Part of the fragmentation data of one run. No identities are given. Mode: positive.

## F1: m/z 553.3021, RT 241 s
553.3017:100 550.7968:6 550.2959:14 528.2703:4

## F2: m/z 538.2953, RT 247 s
538.2969:100 536.2862:5 89.0593:4

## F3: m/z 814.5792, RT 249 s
814.5774:100 622.0268:8

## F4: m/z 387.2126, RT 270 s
387.2155:6 244.1035:7 243.0978:43 187.0354:34 169.0224:8 146.1246:9 145.1202:83 124.9979:16 101.0947:19 98.9832:22 89.0588:100

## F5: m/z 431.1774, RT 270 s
431.1771:100 429.1572:1 425.1615:1 288.0674:1 287.0624:12 185.1134:4 124.9363:12

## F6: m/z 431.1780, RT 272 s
431.1774:100 425.1605:1 288.0666:1 287.0625:15 185.1130:4 124.9361:15

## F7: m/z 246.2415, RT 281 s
246.2419:100 244.2045:3 229.2375:2 228.2308:18 202.2134:3 184.2055:2 106.0843:13 103.0917:2 102.0902:4 89.0759:2 88.0748:19 85.0990:1 71.0669:2 70.0641:5

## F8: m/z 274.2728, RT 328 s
274.2738:66 272.2573:14 256.2575:12 255.2500:15 254.2464:100 235.1685:31 179.1073:9 118.0862:10 100.0745:21 88.0756:5

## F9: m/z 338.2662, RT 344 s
338.2646:100 336.2498:17

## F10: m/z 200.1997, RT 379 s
200.1994:100 130.1211:5 116.9757:3 116.1050:7 102.0911:11 88.0755:12 86.0594:5 79.0526:4 74.0579:4

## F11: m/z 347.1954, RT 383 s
347.1932:8 236.0732:9 235.0686:100 172.1017:6 171.0984:62 153.0871:8 104.9698:23

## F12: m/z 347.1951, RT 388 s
347.1922:8 236.0730:5 235.0692:100 172.1019:6 171.0973:69 153.0872:7 104.9700:30 73.0638:6

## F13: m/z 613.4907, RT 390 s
320.2548:24 319.2418:17 318.2394:100

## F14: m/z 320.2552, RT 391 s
320.2530:47 318.2395:100 109.0991:5

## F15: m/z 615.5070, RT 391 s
320.2537:14 319.2418:21 318.2394:100

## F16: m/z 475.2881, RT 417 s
475.2872:100 472.7763:5 472.2838:5 228.2028:6 227.1995:42 196.0927:30 89.0586:4

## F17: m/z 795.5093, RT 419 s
795.5082:100 228.2017:1 227.2003:1

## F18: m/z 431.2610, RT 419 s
431.2617:100 429.3243:32 354.2355:15 336.2124:28 321.2586:20 320.2500:20 228.2012:25 227.2006:70 174.0686:16

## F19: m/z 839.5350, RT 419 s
839.5337:100 751.4852:1 708.4650:2 707.4568:8 663.4237:3 541.2468:1 320.2539:2 227.1932:1

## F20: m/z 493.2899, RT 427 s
493.2898:28 381.1623:13 364.1919:5 363.1901:30 252.0699:11 251.0637:100 171.0983:20 120.9636:12

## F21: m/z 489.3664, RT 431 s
489.3736:5 487.3301:5 363.1916:11 265.0835:12 251.0649:29 211.1120:6 210.1093:100 171.0973:12

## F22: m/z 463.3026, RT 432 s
463.3018:100 460.3254:3 349.2367:5 337.1617:3 245.2252:3 243.1030:4 170.1160:23 154.1200:3 153.0875:5 142.1198:4 135.0773:3 109.1009:3

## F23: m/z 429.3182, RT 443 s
429.3186:100 312.2967:1 311.2947:10

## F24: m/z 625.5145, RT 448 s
623.0316:29 622.0294:100 558.0187:4 540.0062:13 477.9911:5

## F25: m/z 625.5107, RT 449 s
623.0326:28 622.0287:100 558.0180:4 540.0061:15 477.9903:6 393.9715:4

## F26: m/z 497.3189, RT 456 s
497.3153:100 198.1476:13 103.0743:6

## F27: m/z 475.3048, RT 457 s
475.3061:100 472.2926:9 103.0753:4

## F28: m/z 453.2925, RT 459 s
453.2926:100 450.7901:6 103.0751:4

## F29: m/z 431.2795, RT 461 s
431.2808:100 138.9863:13 80.9477:9

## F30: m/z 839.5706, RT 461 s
839.5729:100 103.0759:1

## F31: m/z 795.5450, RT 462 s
795.5457:100 103.0742:1

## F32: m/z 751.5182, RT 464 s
751.5185:100

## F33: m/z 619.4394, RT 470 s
619.4392:100 558.0178:7 541.0082:2 540.0046:22 477.9887:8 475.9925:4 455.9868:4 415.9712:3 413.9760:3 393.9697:5 373.9619:1 351.9594:2 331.9539:3 289.9416:1

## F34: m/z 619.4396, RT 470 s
619.4393:100 558.0164:16 541.0095:4 540.0057:48 477.9891:18 475.9941:12 457.9849:3 455.9864:10 415.9723:7 413.9765:6 393.9725:9 351.9607:4 331.9530:5 289.9442:4

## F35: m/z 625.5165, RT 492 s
623.0317:29 622.0289:100 558.0143:5 540.0059:16 477.9894:6

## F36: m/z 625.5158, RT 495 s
623.0314:27 622.0289:100 558.0171:4 540.0057:13 477.9894:5

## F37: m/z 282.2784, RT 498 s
282.2784:100 158.1527:12 142.1228:13 135.1135:17 133.0984:14 116.1020:13 114.0888:15 102.0911:30 97.1011:22 97.0623:14 95.0856:33 88.0740:18 83.0832:16 69.0689:19

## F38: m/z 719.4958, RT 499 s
719.4914:100 716.4560:8 254.8237:6 157.1328:6

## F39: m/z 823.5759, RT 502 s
823.5776:100 821.6135:1

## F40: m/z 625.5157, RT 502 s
623.0321:27 622.0286:100 558.0172:5 540.0056:15 477.9890:6

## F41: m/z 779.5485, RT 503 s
779.5499:100 775.5933:1

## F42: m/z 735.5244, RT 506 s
735.5234:100 401.3026:1 379.3193:2 158.1225:1 143.1071:1

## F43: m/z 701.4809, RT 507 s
701.4813:100 644.0130:1 401.2973:1

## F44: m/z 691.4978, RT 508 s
691.4973:100 691.3276:1

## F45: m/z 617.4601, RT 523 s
617.4611:100 558.0159:22 540.0062:72 477.9895:27 475.9942:14 457.9865:5 455.9890:11 415.9687:10 413.9764:10 393.9687:17 351.9593:6 331.9519:10 289.9421:4 269.9366:5

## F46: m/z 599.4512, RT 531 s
599.4454:100 597.5072:5 596.5922:7 312.3302:5 298.2710:5 214.1200:4 80.9475:6

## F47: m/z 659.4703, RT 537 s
659.4740:100 184.8867:5 125.0960:6

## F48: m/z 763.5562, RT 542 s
763.5565:100 284.8202:1 171.1485:2

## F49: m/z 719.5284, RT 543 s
719.5311:100 437.1688:1 184.8934:1

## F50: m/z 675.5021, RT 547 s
675.5023:100

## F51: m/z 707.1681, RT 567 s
707.1688:100 431.0863:2 373.0979:2 361.0263:2 359.0313:2 358.0671:3 357.0678:5 356.0689:3 355.0688:2 342.0152:2 341.0190:1 299.0590:2 284.8135:1 223.0636:3

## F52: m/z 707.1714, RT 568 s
707.1691:100 357.0720:6 355.0629:3 299.0603:3 286.0094:3 284.8094:6 281.0480:3 223.0614:4 190.8983:3 140.0705:4

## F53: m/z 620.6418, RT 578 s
558.0177:32 541.0070:12 540.0059:100 477.9904:38 475.9933:22 457.9811:7 455.9883:17 415.9718:12 413.9756:12 393.9693:22 353.9550:5 351.9596:7 331.9526:11 289.9395:7

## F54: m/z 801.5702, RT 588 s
801.5727:100 284.8130:4

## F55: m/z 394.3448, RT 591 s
394.3466:100 322.2462:10 184.8902:7 149.0224:6 134.0946:15

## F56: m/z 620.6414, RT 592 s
558.0159:32 541.0084:10 540.0066:100 477.9894:35 475.9932:19 457.9829:6 455.9869:16 415.9728:11 413.9776:13 393.9694:20 353.9553:4 351.9604:8 331.9531:10 289.9421:6

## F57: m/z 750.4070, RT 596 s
713.3848:4 712.3849:18 711.3817:50 710.3859:44 709.3817:100

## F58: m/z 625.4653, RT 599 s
625.4647:10 623.0315:25 622.0288:100 540.0054:13 477.9891:5

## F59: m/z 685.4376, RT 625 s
685.4375:100 342.7719:4 282.2788:4 216.9203:9 190.8990:7 184.8827:4 82.9450:5

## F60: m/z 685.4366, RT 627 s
685.4387:100 190.9012:13 80.9471:8

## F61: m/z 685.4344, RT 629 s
685.4341:100 196.8646:4

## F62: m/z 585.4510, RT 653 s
585.4502:100 558.0114:3 530.3856:3 529.3867:7 393.9709:2 350.9992:2 333.1730:2 216.9202:3 190.9021:2 158.9628:6 90.9758:4 82.9443:3 80.9479:5

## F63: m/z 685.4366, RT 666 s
685.4365:100

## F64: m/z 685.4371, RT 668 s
685.4369:100

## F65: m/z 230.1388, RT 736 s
230.1377:100 189.1119:11 172.0855:6 149.0809:25 148.0861:26 145.9520:5 132.9436:5 128.9624:19 124.0854:57 118.9658:12 117.9568:4 116.9499:6 107.0584:20 82.0658:5

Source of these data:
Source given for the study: Marine Sediment
Acquired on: impact
Run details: extract: 50% methanol; method: C18 RP-UHPLC, positive mode, Bruker maXis Impact; material: marine reef sediment
Title: SEED Sediment Samples Dec 2018
